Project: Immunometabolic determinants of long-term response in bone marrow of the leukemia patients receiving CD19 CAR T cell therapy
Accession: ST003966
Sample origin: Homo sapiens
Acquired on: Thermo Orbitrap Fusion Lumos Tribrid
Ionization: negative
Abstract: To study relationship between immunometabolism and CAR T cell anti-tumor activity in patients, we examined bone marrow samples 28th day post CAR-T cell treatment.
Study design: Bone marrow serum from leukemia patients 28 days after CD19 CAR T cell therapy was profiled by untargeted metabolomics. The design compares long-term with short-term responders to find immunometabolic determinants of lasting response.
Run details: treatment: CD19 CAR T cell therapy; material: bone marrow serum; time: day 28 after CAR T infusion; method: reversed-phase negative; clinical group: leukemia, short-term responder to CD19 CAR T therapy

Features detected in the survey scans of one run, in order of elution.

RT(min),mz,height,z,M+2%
13.12,337.8616,3.5e5,-,-
13.12,348.8282,3.4e5,-,-
13.12,229.9160,3.0e5,-,-
13.12,364.8427,2.3e5,-,-
13.12,305.0036,1.9e5,-,-
13.12,922.1414,1.8e5,-,-
13.12,246.9814,1.7e5,-,-
13.13,790.1871,5.3e5,-,-
13.13,183.8979,3.1e5,-,-
13.13,384.8057,2.3e5,-,-
13.13,365.0050,1.8e5,-,-
13.13,403.0215,1.7e5,-,-
13.13,214.9937,1.6e5,-,-
13.14,940.1141,3.7e5,1,55
13.14,433.0119,2.4e5,-,-
13.14,861.1706,2.1e5,-,-
13.14,355.0201,2.0e5,-,-
13.14,385.0106,1.7e5,-,-
13.15,773.2138,4.8e5,1,-
13.15,762.5083,3.6e5,-,-
13.15,145.9417,2.8e5,-,-
13.15,389.0051,2.3e5,-,-
13.15,188.9979,2.1e5,-,-
13.15,463.0226,1.7e5,-,-
13.16,792.1844,1.2e6,1,28
13.16,791.1856,1.2e6,-,-
13.16,852.5759,1.1e6,1,-
13.16,776.5453,6.0e5,-,-
13.16,173.9262,5.9e5,-,-
13.16,382.8089,5.9e5,-,-
13.16,642.2568,5.9e5,-,-
13.16,178.2946,4.2e5,-,-
13.16,712.2429,4.0e5,-,-
13.16,772.2146,3.6e5,-,-
13.16,1297.8929,3.4e5,1,49
13.16,383.8076,2.8e5,-,-
13.16,582.2355,2.4e5,-,-
13.16,241.0105,2.4e5,-,-
13.16,381.8108,2.4e5,-,-
13.16,152.9969,2.3e5,-,-
13.16,766.5398,2.2e5,-,-
13.16,388.8420,2.1e5,-,-
13.16,336.8035,2.1e5,-,-
13.16,371.0146,1.9e5,-,-
13.16,284.9975,1.7e5,-,-
13.16,437.0240,1.7e5,-,-
13.16,321.0176,1.6e5,-,-
13.17,742.5399,1.2e6,1,30
13.17,747.5664,8.6e5,-,-
13.17,670.2896,7.5e5,1,-
13.17,540.2822,6.7e5,-,-
13.17,352.8655,5.4e5,-,-
13.17,583.2336,5.2e5,1,-
13.17,710.2441,4.8e5,-,-
13.17,351.8674,4.3e5,-,-
13.17,768.5545,3.7e5,1,-
13.17,838.5966,3.4e5,1,-
13.17,859.1725,3.2e5,-,-
13.17,812.5808,3.2e5,1,-
13.17,870.5476,3.1e5,-,-
13.17,850.5603,3.0e5,1,-
13.17,860.1714,3.0e5,-,-
13.17,616.3627,2.7e5,-,-
13.17,770.5698,2.6e5,-,-
13.17,1138.5873,2.5e5,-,-
13.17,245.1030,2.4e5,-,-
13.17,319.0021,2.3e5,-,-
13.17,540.2684,2.3e5,-,-
13.17,329.9018,2.1e5,-,-
13.17,353.8637,2.1e5,-,-
13.17,405.0174,1.8e5,-,-
13.17,880.6052,1.8e5,-,-
13.17,283.0010,1.8e5,-,-
13.18,255.2330,9.9e5,-,-
13.18,481.2578,3.0e5,-,-
13.18,323.8730,2.7e5,-,-
13.18,238.0774,2.5e5,-,-
13.18,143.0714,2.3e5,-,-
13.18,687.5453,1.8e5,-,-
13.18,287.1136,1.8e5,-,-
13.18,423.0086,1.7e5,-,-
13.19,711.2428,7.7e5,-,-
13.19,727.2650,5.2e5,1,-
13.19,508.3409,4.8e5,-,-
13.19,777.5489,2.5e5,1,-
13.19,157.9313,2.4e5,-,-
13.19,810.5658,2.4e5,-,-
13.19,800.5450,2.2e5,-,-
13.19,273.0166,2.0e5,-,-
13.19,717.5204,1.8e5,-,-
13.19,1103.6504,1.7e5,-,-
13.20,285.9893,8.7e5,1,-
13.20,612.2617,6.4e5,1,-
13.20,748.5696,4.8e5,1,-
13.20,324.8707,3.7e5,-,-
13.20,878.5919,2.7e5,-,-
13.20,457.2368,2.5e5,-,-
13.20,816.5764,1.9e5,-,-
13.20,610.3244,1.7e5,-,-
13.21,464.3150,3.5e5,-,-
13.21,564.3309,3.2e5,1,-
13.21,773.5820,2.6e5,1,-
13.21,224.0619,1.9e5,-,-
13.21,541.2852,1.7e5,-,-
13.22,178.2982,4.9e5,-,-
13.22,203.9367,4.4e5,-,-
13.22,738.2763,2.0e5,-,-
13.22,792.5322,1.9e5,-,-
13.22,779.2304,1.7e5,-,-
13.23,609.3220,6.4e5,-,-
13.23,681.2592,5.2e5,1,-
13.23,363.8760,2.0e5,-,-
13.23,597.0191,1.6e5,-,-
13.24,232.9320,4.0e5,-,-
13.24,242.9435,2.2e5,-,-
13.24,871.5513,1.8e5,-,-
13.24,159.0663,1.7e5,-,-
13.24,509.3440,1.7e5,-,-
13.26,362.8754,6.6e5,-,-
13.26,215.0924,2.6e5,-,-
13.26,231.0874,2.6e5,-,-
13.26,229.9372,2.1e5,-,-
13.26,584.3575,2.0e5,-,-
13.27,187.9418,1.1e6,-,-
13.27,254.9390,2.5e5,-,-
13.27,676.3066,2.2e5,-,-
13.27,749.2466,1.9e5,-,-
13.28,178.9574,5.3e5,-,-
13.28,232.9518,2.8e5,-,-
13.28,206.9525,1.7e5,-,-
13.29,280.9381,3.4e5,-,-
13.30,204.9565,1.1e6,-,-
13.30,129.9363,8.6e5,-,-
13.30,299.9192,3.7e5,-,-
13.30,348.0008,3.3e5,-,-
13.31,158.9512,3.1e5,-,-
13.31,1061.6785,2.2e5,-,-
13.31,557.3210,1.9e5,-,-
13.32,580.2348,1.7e5,-,-
13.33,184.9504,4.9e5,-,-
13.33,389.8395,2.3e5,-,-
13.33,687.2647,2.1e5,-,-
13.33,714.2784,2.0e5,-,-
13.34,256.9551,7.9e5,-,-
13.34,685.2545,4.6e5,-,-
13.34,634.3345,3.8e5,1,-
13.35,189.9316,3.8e5,-,-
13.35,136.9836,2.4e5,-,-
13.35,181.9769,2.0e5,-,-
13.35,110.9844,1.7e5,-,-
13.36,640.2563,4.6e5,1,-
13.36,686.2605,4.5e5,-,-
13.37,556.3176,3.3e5,-,-
13.37,335.8911,2.7e5,-,-
13.37,343.8340,1.7e5,-,-
13.38,160.8421,4.1e5,-,-
13.40,711.2698,3.4e5,-,-
13.40,329.8283,2.8e5,-,-
13.41,712.2757,3.7e5,1,-
13.41,349.8670,3.3e5,-,-
13.41,310.8550,3.2e5,-,-
13.41,666.2720,3.0e5,-,-
13.41,335.8620,3.0e5,-,-
13.41,347.0033,1.6e5,-,-
13.42,339.8571,8.0e5,-,-
13.42,128.9749,6.9e5,-,-
13.42,309.8567,4.2e5,-,-
13.42,138.9069,2.5e5,-,-
13.42,289.8855,2.2e5,-,-
13.42,257.9135,2.1e5,-,-
13.43,187.9288,2.4e5,-,-
13.43,183.9132,2.0e5,-,-
13.43,143.9390,2.0e5,-,-
13.44,320.8866,6.5e5,-,-
13.44,188.9331,3.8e5,-,-
13.44,328.8290,2.1e5,-,-
13.44,456.7861,2.0e5,-,-
13.44,524.7734,1.7e5,-,-
13.45,180.8997,1.1e6,-,-
13.45,126.8810,6.4e5,-,-
13.45,128.8781,4.4e5,-,-
13.45,258.9157,3.9e5,-,-
13.45,340.8357,3.6e5,-,-
13.45,334.8635,2.8e5,-,-
13.45,484.7898,2.4e5,1,67
13.45,386.8409,2.4e5,-,-
13.45,472.8338,2.0e5,-,-
13.45,379.1902,1.8e5,-,-
13.45,408.8233,1.7e5,-,-
13.45,311.8521,1.7e5,-,-
13.45,170.8709,6.1e5,-,-
13.45,105.9359,2.7e5,-,-
13.45,466.8172,2.2e5,-,-
13.46,136.9098,7.7e5,-,-
13.46,136.8629,6.0e5,-,-
13.46,162.8391,4.3e5,-,-
13.46,152.9786,4.0e5,-,-
13.46,182.8967,3.7e5,-,-
13.46,305.8608,3.5e5,-,-
13.46,240.9109,2.0e5,-,-
13.47,209.9268,7.0e5,-,-
13.47,172.8679,4.6e5,-,-
13.47,321.8722,3.3e5,-,-
13.47,207.9186,3.0e5,-,-
13.47,482.7895,2.9e5,-,-
13.47,163.9288,1.7e5,-,-
13.48,326.8302,5.8e5,-,-
13.48,285.9085,5.6e5,-,-
13.48,443.8314,1.9e5,-,-
13.48,437.8145,1.8e5,-,-
13.49,498.7843,7.2e5,1,28
13.49,521.7740,4.5e5,-,-
13.49,189.8581,2.1e5,-,-
13.49,599.7174,1.9e5,-,-
13.49,263.8660,1.8e5,-,-
13.50,178.9778,7.3e5,-,-
13.50,123.9464,6.0e5,-,-
13.50,375.8434,4.4e5,-,-
13.50,420.8415,3.7e5,-,-
13.50,197.8898,3.4e5,-,-
13.50,144.9432,3.3e5,-,-
13.50,365.8843,3.2e5,-,-
13.50,455.7873,2.8e5,-,-
13.50,385.8333,2.5e5,-,-
13.50,231.8712,2.3e5,-,-
13.50,523.7747,1.9e5,-,-
13.50,143.9355,1.8e5,-,-
13.50,191.9364,1.7e5,-,-
13.51,453.7869,5.9e5,-,-
13.51,356.8306,2.3e5,-,-
13.51,404.8466,2.1e5,-,-
13.51,350.8583,2.0e5,-,-
13.51,303.9136,1.9e5,-,-
13.52,187.8611,2.8e5,-,-
13.53,229.8743,6.6e5,-,-
13.53,469.7814,2.8e5,-,-
13.53,275.8795,2.6e5,-,-
13.53,348.8594,2.3e5,-,-
13.54,233.9308,8.0e5,-,-
13.54,297.8274,3.5e5,-,-
13.54,434.1433,3.0e5,1,-
13.54,199.8984,2.6e5,-,-
13.54,194.9886,1.7e5,-,-
13.55,118.9268,4.2e5,-,-
13.55,237.9304,2.3e5,-,-
13.55,420.7896,1.8e5,-,-
13.56,424.1146,4.8e5,-,-
13.56,219.8455,3.8e5,-,-
13.56,265.8509,1.9e5,-,-
13.56,426.1117,1.7e5,-,-
13.56,223.9019,1.7e5,-,-
13.57,197.9025,2.6e5,-,-
13.57,137.8990,2.3e5,-,-
13.57,242.8874,2.3e5,-,-
13.58,217.8655,1.0e6,-,-
13.58,135.9020,7.0e5,-,-
13.58,252.9163,4.0e5,-,-
13.58,274.8587,2.1e5,-,-
13.58,122.8941,1.9e5,-,-
13.58,219.8625,1.7e5,-,-
13.59,414.0858,5.0e5,1,62
13.59,466.7947,2.1e5,-,-
13.59,342.8249,1.8e5,-,-
13.61,494.7898,2.1e5,-,-
13.61,344.8665,1.8e5,-,-
13.62,101.9412,9.0e5,1,-
13.62,130.9365,3.4e5,-,-
13.62,165.8945,3.7e5,-,-
13.62,213.9186,3.1e5,-,-
13.62,174.9263,2.3e5,-,-
13.62,241.9136,2.1e5,-,-
13.63,163.8975,1.1e6,-,-
13.63,121.9046,4.3e5,-,-
13.63,120.9076,1.8e5,-,-
13.65,475.7691,2.0e5,-,-
13.66,144.9918,5.8e5,-,-
13.66,407.7816,5.6e5,1,-
13.66,358.8413,1.9e5,-,-
13.67,231.8848,2.3e5,-,-
13.68,290.8538,8.5e5,1,-
13.68,212.9108,6.0e5,-,-
13.68,116.9304,5.6e5,-,-
13.68,294.8308,3.3e5,1,-
13.69,246.8639,3.4e5,-,-
13.72,116.9219,3.8e5,-,-
13.73,116.9224,2.5e5,-,-
13.74,174.8640,1.9e5,-,-
13.77,162.9825,2.3e5,-,-
13.79,153.8686,1.0e6,-,-
13.79,155.8657,6.4e5,-,-
13.79,404.0570,5.8e5,1,84
13.79,159.8601,4.6e5,-,-
13.79,273.8272,2.0e5,-,-
13.79,295.7366,1.3e6,1,-
13.79,241.7936,1.2e6,-,-
13.79,209.8338,1.1e6,-,-
13.79,160.8421,1.1e6,-,-
13.79,162.8392,1.0e6,-,-
13.79,125.8732,8.9e5,-,-
13.79,157.8631,8.6e5,-,-
13.79,243.7905,8.3e5,-,-
13.79,251.8223,8.1e5,-,-
13.79,257.8193,7.7e5,-,-
13.79,255.8223,7.4e5,-,-
13.79,193.8157,7.0e5,-,-
13.79,277.7702,6.8e5,-,-
13.79,279.7672,6.3e5,-,-
13.79,127.8702,5.5e5,-,-
13.79,179.8412,5.0e5,-,-
13.79,161.8500,4.5e5,-,-
13.79,306.7501,4.2e5,1,37
13.79,323.7528,4.0e5,1,47
13.79,163.8470,3.8e5,-,-
13.79,219.8455,3.5e5,-,-
13.79,164.8362,3.4e5,-,-
13.79,177.8449,3.4e5,-,-
13.79,181.8379,3.3e5,-,-
13.79,280.8248,3.0e5,-,-
13.79,259.8162,3.0e5,-,-
13.79,196.8114,2.9e5,-,-
13.79,174.8872,2.8e5,-,-
13.79,281.7641,2.6e5,-,-
13.79,221.8425,2.6e5,-,-
13.79,203.8445,2.6e5,-,-
13.79,253.8194,2.6e5,-,-
13.79,214.8326,2.5e5,-,-
13.79,188.9077,2.1e5,-,-
13.79,301.8050,2.0e5,-,-
13.79,368.7500,1.9e5,-,-
13.79,275.8241,1.8e5,-,-
13.79,301.7277,1.7e5,-,-
13.80,406.6757,3.1e5,1,47
13.80,339.7241,2.2e5,-,-
13.80,222.8300,2.0e5,-,-
13.80,263.7723,1.7e5,-,-
13.80,224.8271,1.7e5,-,-
13.81,423.6784,5.4e5,1,38
13.81,441.6448,2.5e5,1,71
13.81,345.7134,2.2e5,-,-
13.81,117.9321,1.6e5,-,-
13.82,136.8917,1.2e6,-,-
13.82,135.8948,4.3e5,-,-
13.83,234.8200,5.8e5,-,-
13.83,161.9137,3.4e5,-,-
13.83,433.7066,3.2e5,-,-
13.83,357.7821,2.9e5,1,55
13.83,318.8170,2.2e5,-,-
13.83,587.5526,1.8e5,1,-
13.83,236.8172,1.7e5,-,-
13.83,215.8594,1.7e5,-,-
13.84,387.7013,1.3e6,1,11
13.84,199.8510,1.3e6,-,-
13.84,416.7045,1.1e6,1,20
13.84,338.7611,1.0e6,1,10
13.84,218.8525,9.3e5,-,-
13.84,487.6268,8.2e5,1,18
13.84,299.7765,7.9e5,1,10
13.84,314.7845,6.2e5,-,-
13.84,361.7765,5.9e5,1,-
13.84,257.8566,5.9e5,-,-
13.84,438.6868,5.0e5,1,20
13.84,101.9338,4.9e5,-,-
13.84,173.8713,4.2e5,-,-
13.84,201.8590,3.5e5,-,-
13.84,257.8466,3.5e5,-,-
13.84,385.7065,3.3e5,1,-
13.84,133.9236,3.2e5,-,-
13.84,396.7171,3.0e5,1,51
13.84,285.7810,2.9e5,-,-
13.84,333.7814,2.9e5,1,-
13.84,200.8512,2.9e5,-,-
13.84,283.7814,2.8e5,-,-
13.84,312.8358,2.6e5,-,-
13.84,113.9263,2.5e5,-,-
13.84,485.6320,2.5e5,1,-
13.84,384.7663,2.4e5,1,-
13.84,399.7018,2.3e5,-,-
13.84,455.6890,2.2e5,1,-
13.84,254.8519,2.1e5,-,-
13.84,414.7099,2.1e5,1,-
13.84,516.6297,2.0e5,-,-
13.84,296.7919,1.9e5,1,80
13.84,222.8662,1.8e5,-,-
13.84,533.6319,1.7e5,1,46
13.84,496.6428,1.6e5,1,44
13.85,259.8559,4.9e5,-,-
13.85,145.9237,4.7e5,1,-
13.85,324.7867,4.5e5,1,-
13.85,246.8865,4.0e5,-,-
13.85,355.7634,2.2e5,-,-
13.85,225.8614,2.2e5,-,-
13.85,383.7073,2.2e5,-,-
13.85,504.6292,1.8e5,1,-
13.85,394.7561,1.7e5,-,-
13.85,128.9285,1.7e5,-,-
13.86,224.8613,1.2e6,-,-
13.86,450.7093,2.9e5,-,-
13.86,184.9160,2.2e5,-,-
13.86,233.8562,1.7e5,-,-
13.87,378.7785,6.5e5,-,-
